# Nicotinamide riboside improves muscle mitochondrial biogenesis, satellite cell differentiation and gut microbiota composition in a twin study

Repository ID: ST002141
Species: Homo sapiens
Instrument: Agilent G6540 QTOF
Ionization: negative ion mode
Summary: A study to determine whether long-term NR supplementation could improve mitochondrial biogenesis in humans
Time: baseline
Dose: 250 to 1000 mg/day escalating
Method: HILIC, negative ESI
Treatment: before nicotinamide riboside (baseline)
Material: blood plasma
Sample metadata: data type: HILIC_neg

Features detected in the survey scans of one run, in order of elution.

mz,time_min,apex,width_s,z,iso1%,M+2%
306.991,9.47,1.1e3,5,-,-,-
592.996,9.47,1.1e3,12,-,-,-
480.995,9.48,1.2e3,7,-,-,-
767.000,9.48,1.1e3,72,-,-,-
631.003,9.48,1.1e3,4,-,-,-
684.996,9.49,1.1e3,25,-,-,-
378.998,9.49,1.1e3,6,-,-,-
344.986,9.50,1.6e3,9,-,-,-
404.993,9.50,1.5e3,24,-,-,-
494.995,9.50,1.1e3,11,-,-,-
470.991,9.51,1.5e3,5,-,-,-
226.994,9.51,1.5e3,17,-,-,-
316.988,9.51,1.5e3,18,-,-,-
486.997,9.51,1.3e3,23,-,-,-
601.001,9.51,1.2e3,24,-,-,-
627.000,9.51,1.2e3,15,-,-,-
727.003,9.51,1.1e3,23,-,-,-
412.990,9.51,1.1e3,7,-,-,-
420.995,9.52,1.6e3,41,-,-,-
436.999,9.52,1.1e3,7,-,-,-
360.995,9.52,1.1e3,11,-,-,-
630.995,9.52,1.1e3,8,-,-,-
706.995,9.52,1.0e3,11,-,-,-
340.987,9.53,1.2e3,6,-,-,-
430.991,9.53,1.2e3,4,-,-,-
614.996,9.53,1.1e3,23,-,-,-
362.992,9.54,1.4e3,31,-,-,-
709.000,9.54,1.1e3,20,-,-,-
628.996,9.54,1.1e3,6,-,-,-
558.990,9.54,1.1e3,8,-,-,-
354.990,9.55,1.4e3,17,-,-,-
386.987,9.55,1.3e3,6,-,-,-
658.996,9.55,1.2e3,15,-,-,-
474.997,9.55,1.2e3,6,-,-,-
366.992,9.55,1.1e3,11,-,-,-
338.992,9.56,1.8e3,11,-,-,-
554.996,9.56,1.4e3,31,-,-,-
567.000,9.56,1.3e3,38,-,-,-
812.999,9.56,1.3e3,20,-,-,-
546.998,9.56,1.3e3,13,-,-,-
633.000,9.56,1.1e3,31,-,-,-
613.000,9.56,1.1e3,25,-,-,-
694.998,9.56,1.1e3,25,-,-,-
452.995,9.58,1.4e3,37,-,-,-
372.994,9.58,1.4e3,24,-,-,-
693.001,9.58,1.3e3,21,-,-,-
703.001,9.58,1.1e3,32,-,-,-
226.979,9.59,1.6e3,5,-,-,-
642.996,9.59,1.1e3,20,-,-,-
460.998,9.60,1.2e3,6,-,-,-
468.997,9.60,1.2e3,4,-,-,-
610.996,9.60,1.2e3,19,-,-,-
644.999,9.60,1.1e3,39,-,-,-
192.990,9.60,1.1e3,21,-,-,-
604.998,9.61,1.5e3,33,-,-,-
696.998,9.61,1.3e3,83,-,-,-
761.001,9.61,1.1e3,40,-,-,-
402.992,9.62,1.3e3,17,-,-,-
524.994,9.62,1.2e3,37,-,-,-
668.999,9.62,1.2e3,27,-,-,-
340.994,9.62,1.2e3,3,-,-,-
352.988,9.62,1.2e3,17,-,-,-
320.993,9.62,1.0e3,9,-,-,-
582.994,9.62,1.0e3,7,-,-,-
538.996,9.63,1.4e3,53,-,-,-
388.993,9.63,1.4e3,18,-,-,-
526.996,9.63,1.1e3,26,-,-,-
661.002,9.63,1.1e3,28,-,-,-
775.003,9.63,1.1e3,42,-,-,-
386.992,9.64,1.6e3,21,-,-,-
651.007,9.64,1.6e3,3,-,-,-
448.992,9.64,1.5e3,12,-,-,-
550.997,9.64,1.3e3,6,-,-,-
590.996,9.64,1.2e3,28,-,-,-
367.000,9.64,1.2e3,15,-,-,-
701.001,9.64,1.1e3,35,-,-,-
312.992,9.64,1.1e3,17,-,-,-
648.997,9.65,1.3e3,33,-,-,-
564.996,9.65,1.3e3,19,-,-,-
286.991,9.65,1.3e3,25,-,-,-
332.997,9.65,1.2e3,34,-,-,-
709.000,9.65,1.1e3,20,-,-,-
721.002,9.65,1.1e3,32,-,-,-
318.984,9.66,1.8e3,5,-,-,-
434.993,9.66,1.7e3,71,-,-,-
468.991,9.66,1.5e3,14,-,-,-
793.004,9.66,1.1e3,30,-,-,-
344.989,9.67,1.4e3,5,-,-,-
334.992,9.67,1.3e3,18,-,-,-
512.991,9.67,1.1e3,5,-,-,-
428.988,9.67,1.1e3,9,-,-,-
474.992,9.67,1.1e3,24,-,-,-
368.994,9.68,1.6e3,5,-,-,-
631.003,9.68,1.3e3,9,-,-,-
672.996,9.68,1.2e3,17,-,-,-
442.998,9.68,1.1e3,4,-,-,-
392.989,9.69,1.4e3,31,-,-,-
602.996,9.69,1.4e3,17,-,-,-
534.995,9.69,1.3e3,22,-,-,-
536.992,9.69,1.2e3,7,-,-,-
550.991,9.69,1.2e3,10,-,-,-
530.996,9.69,1.1e3,17,-,-,-
617.001,9.69,1.1e3,13,-,-,-
626.999,9.69,1.1e3,27,-,-,-
582.991,9.70,1.2e3,3,-,-,-
577.000,9.70,1.2e3,7,-,-,-
466.991,9.70,1.1e3,6,-,-,-
390.995,9.71,1.6e3,40,-,-,-
336.990,9.71,1.6e3,47,-,-,-
600.995,9.71,1.4e3,75,-,-,-
442.992,9.71,1.3e3,10,-,-,-
446.996,9.71,1.2e3,15,-,-,-
226.993,9.72,1.7e3,7,-,-,-
340.998,9.72,1.5e3,7,-,-,-
342.988,9.72,1.4e3,49,-,-,-
394.991,9.72,1.3e3,14,-,-,-
548.997,9.72,1.3e3,20,-,-,-
588.998,9.72,1.1e3,12,-,-,-
398.989,9.72,1.1e3,6,-,-,-
344.983,9.73,1.4e3,2,-,-,-
488.994,9.73,1.3e3,39,-,-,-
749.000,9.73,1.3e3,30,-,-,-
759.001,9.73,1.1e3,30,-,-,-
725.003,9.73,1.1e3,23,-,-,-
318.987,9.74,1.6e3,9,-,-,-
456.993,9.74,1.5e3,113,-,-,-
412.990,9.74,1.3e3,11,-,-,-
660.996,9.74,1.1e3,29,-,-,-
560.994,9.74,1.1e3,20,-,-,-
544.999,9.74,1.1e3,6,-,-,-
654.997,9.75,1.2e3,76,-,-,-
247.000,9.75,1.1e3,15,-,-,-
484.994,9.77,1.8e3,70,-,-,-
490.992,9.77,1.5e3,43,-,-,-
482.993,9.77,1.4e3,7,-,-,-
226.987,9.78,1.4e3,4,-,-,-
518.995,9.78,1.3e3,52,-,-,-
716.998,9.78,1.1e3,57,-,-,-
274.994,9.79,1.4e3,12,-,-,-
582.995,9.79,1.3e3,14,-,-,-
713.001,9.79,1.2e3,53,-,-,-
612.994,9.79,1.1e3,10,-,-,-
444.995,9.79,1.1e3,16,-,-,-
292.987,9.80,1.2e3,31,-,-,-
380.991,9.80,1.1e3,7,-,-,-
420.994,9.81,1.5e3,43,-,-,-
506.992,9.81,1.5e3,45,-,-,-
470.993,9.81,1.5e3,15,-,-,-
468.993,9.81,1.4e3,11,-,-,-
366.992,9.81,1.4e3,7,-,-,-
680.999,9.81,1.3e3,31,-,-,-
715.001,9.81,1.2e3,28,-,-,-
354.993,9.81,1.1e3,10,-,-,-
566.997,9.82,1.6e3,44,-,-,-
262.993,9.82,1.3e3,35,-,-,-
362.990,9.83,1.3e3,9,-,-,-
490.998,9.83,1.2e3,4,-,-,-
734.999,9.84,1.2e3,28,-,-,-
662.999,9.84,1.2e3,32,-,-,-
763.001,9.84,1.1e3,48,-,-,-
486.993,9.84,1.1e3,7,-,-,-
795.000,9.85,1.4e3,3,-,-,-
480.996,9.85,1.4e3,15,-,-,-
240.991,9.85,1.2e3,31,-,-,-
348.994,9.85,1.2e3,32,-,-,-
418.994,9.86,1.4e3,9,-,-,-
510.994,9.86,1.4e3,37,-,-,-
404.998,9.86,1.3e3,16,-,-,-
414.995,9.86,1.2e3,35,-,-,-
400.989,9.87,1.7e3,15,-,-,-
482.998,9.87,1.4e3,6,-,-,-
322.995,9.87,1.3e3,53,-,-,-
410.987,9.87,1.1e3,4,-,-,-
493.001,9.87,1.1e3,4,-,-,-
382.997,9.88,1.3e3,37,-,-,-
426.985,9.89,1.5e3,13,-,-,-
845.013,9.89,1.1e3,13,-,-,-
722.999,9.89,1.1e3,29,-,-,-
406.992,9.90,1.4e3,24,-,-,-
562.997,9.90,1.3e3,13,-,-,-
384.997,9.90,1.3e3,7,-,-,-
596.996,9.90,1.1e3,4,-,-,-
747.002,9.90,1.1e3,37,-,-,-
316.988,9.90,1.1e3,6,-,-,-
394.983,9.90,1.1e3,4,-,-,-
226.993,9.91,1.7e3,14,-,-,-
372.990,9.91,1.3e3,9,-,-,-
590.994,9.91,1.2e3,10,-,-,-
460.990,9.91,1.2e3,22,-,-,-
428.989,9.91,1.1e3,8,-,-,-
259.000,9.92,1.5e3,17,-,-,-
570.996,9.92,1.5e3,23,-,-,-
448.991,9.92,1.4e3,12,-,-,-
544.990,9.92,1.4e3,25,-,-,-
580.997,9.92,1.2e3,33,-,-,-
172.087,9.92,1.1e3,5,-,-,-
637.000,9.93,1.5e3,50,-,-,-
372.995,9.93,1.3e3,9,-,-,-
574.996,9.93,1.2e3,21,-,-,-
286.988,9.93,1.2e3,4,-,-,-
